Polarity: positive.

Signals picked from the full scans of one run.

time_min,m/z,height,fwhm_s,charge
2.39,463.9,2.5e5,60,-
2.39,482.9,2.3e5,41,-
2.39,625.5,2.1e5,46,-
2.39,411.1,2.0e5,81,-
2.44,590.2,2.4e5,14,-
2.44,619.6,2.3e5,32,-
2.44,847.9,2.2e5,32,-
2.44,634.1,2.2e5,35,-
2.44,423.3,2.0e5,86,-
2.44,646.0,1.9e5,24,-
2.44,370.3,1.9e5,107,-
2.49,590.6,3.9e5,33,-
2.49,607.6,3.6e5,26,-
2.49,598.8,2.8e5,31,-
2.49,556.9,2.8e5,69,-
2.49,608.2,2.6e5,48,-
2.49,649.5,2.3e5,57,-
2.49,631.7,2.2e5,37,-
2.49,606.3,2.1e5,26,-
2.49,647.2,1.9e5,23,-
2.49,571.9,1.8e5,51,-
2.54,594.8,3.9e5,33,-
2.54,702.0,3.3e5,60,-
2.54,595.8,2.8e5,75,-
2.54,627.4,2.7e5,19,-
2.54,704.0,2.7e5,48,1
2.54,626.1,2.5e5,31,-
2.54,687.2,2.4e5,36,-
2.54,573.4,2.3e5,31,-
2.54,623.5,2.2e5,51,-
2.54,758.0,2.1e5,23,-
2.54,645.6,2.1e5,20,-
2.54,666.6,1.9e5,71,-
2.58,367.2,3.4e5,33,-
2.58,622.5,3.1e5,45,-
2.58,579.6,2.9e5,33,-
2.58,635.7,2.6e5,36,-
2.58,608.7,2.5e5,20,-
2.58,605.8,2.3e5,27,-
2.58,598.1,2.3e5,32,-
